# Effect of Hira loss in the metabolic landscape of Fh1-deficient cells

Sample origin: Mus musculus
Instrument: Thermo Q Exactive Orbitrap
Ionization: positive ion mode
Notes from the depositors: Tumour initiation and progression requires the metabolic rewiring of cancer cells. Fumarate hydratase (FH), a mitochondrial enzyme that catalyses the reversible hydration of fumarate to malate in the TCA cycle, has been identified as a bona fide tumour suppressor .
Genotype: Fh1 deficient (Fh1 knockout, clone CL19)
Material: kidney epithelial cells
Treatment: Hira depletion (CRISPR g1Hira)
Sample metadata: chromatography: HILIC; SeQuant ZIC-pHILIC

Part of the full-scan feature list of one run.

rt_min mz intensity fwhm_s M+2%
6.13 116.081 2.4e5 12 -
6.13 210.170 1.9e5 16 -
6.15 79.021 2.3e6 22 -
6.15 354.202 2.6e5 26 -
6.17 116.058 2.3e5 12 -
6.19 206.140 2.2e5 25 -
6.25 195.123 4.4e5 152 -
6.33 98.984 4.0e5 11 -
6.33 127.086 3.0e5 38 -
6.35 90.091 1.8e6 9 -
6.35 372.065 3.0e5 21 -
6.35 243.149 2.6e5 34 -
6.37 190.107 9.9e5 215 -
6.37 141.113 4.7e5 79 -
6.37 331.201 3.2e5 37 -
6.37 261.159 3.1e5 45 -
6.37 105.074 2.9e5 32 -
6.37 142.097 2.0e5 37 -
6.39 88.076 2.0e6 42 -
6.39 146.117 1.8e6 15 -
6.39 194.117 1.6e6 67 -
6.39 146.980 1.4e6 20 -
6.39 142.086 6.7e5 170 -
6.39 157.170 6.2e5 144 -
6.39 98.984 6.1e5 38 -
6.39 190.117 5.4e5 75 -
6.39 151.123 4.5e5 41 -
6.39 177.054 4.3e5 11 -
6.39 232.117 4.3e5 48 -
6.39 156.138 4.1e5 49 -
6.39 217.107 4.1e5 69 -
6.39 168.113 3.7e5 56 -
6.39 161.092 3.4e5 22 -
6.39 271.165 3.4e5 21 -
6.39 235.154 3.2e5 30 -
6.39 96.064 2.9e5 28 -
6.39 156.077 2.7e5 9 -
6.39 248.124 2.6e5 15 -
6.39 149.071 2.6e5 7 -
6.39 200.173 2.4e5 30 -
6.39 183.101 2.3e5 28 -
6.39 225.123 2.2e5 34 -
6.39 187.096 2.1e5 18 -
6.39 240.134 2.0e5 11 -
6.39 128.082 2.0e5 30 -
6.44 203.103 5.4e5 42 -
6.44 405.199 4.4e5 37 -
6.44 346.031 4.3e5 39 -
6.44 244.128 4.3e5 37 -
6.44 486.280 3.9e5 23 -
6.44 285.180 3.3e5 22 -
6.44 246.133 2.9e5 43 -
6.44 174.992 2.7e5 27 -
6.44 190.050 2.5e5 29 -
6.44 205.037 2.2e5 23 -
6.44 360.047 1.9e5 16 -
6.46 98.983 3.8e5 12 -
6.46 374.062 2.9e5 25 -
6.48 198.124 3.7e5 49 -
6.48 265.165 2.3e5 42 -
6.50 136.112 1.2e6 13 -
6.50 345.168 3.8e5 20 -
6.50 126.074 2.8e5 33 -
6.52 414.259 5.8e5 20 -
6.52 245.149 2.7e5 47 -
6.52 212.130 2.2e5 12 -
6.52 148.097 2.2e5 24 -
6.56 578.273 2.4e5 23 -
6.56 294.133 2.3e5 21 -
6.56 229.154 2.1e5 23 -
6.58 276.195 6.8e5 58 -
6.58 332.185 4.4e5 156 -
6.58 332.005 4.2e5 176 -
6.58 250.988 2.9e5 15 -
6.58 388.196 2.8e5 22 -
6.62 123.055 2.0e6 24 -
6.62 288.144 4.8e5 170 -
6.62 258.153 3.0e5 55 -
6.62 316.161 2.9e5 27 -
6.62 312.158 2.0e5 3 -
6.64 270.148 6.8e5 16 -
6.64 684.201 4.4e5 70 -
6.64 381.179 2.4e5 29 -
6.64 299.161 2.3e5 20 -
6.64 686.200 2.1e5 23 -
6.66 405.172 2.2e5 12 -
6.66 342.217 1.9e5 13 -
6.68 323.174 8.5e5 28 -
6.70 315.158 1.8e6 38 -
6.70 102.128 1.1e6 25 -
6.70 398.195 2.1e5 13 -
6.72 88.076 2.2e6 31 -
6.72 74.097 1.5e6 55 -
6.72 81.045 9.8e5 139 -
6.72 88.112 4.2e5 94 -
6.72 189.123 3.3e5 34 -
6.72 248.170 2.5e5 40 -
6.72 550.708 2.1e5 9 -
6.72 172.110 2.0e5 9 -
6.74 425.177 5.0e5 29 -
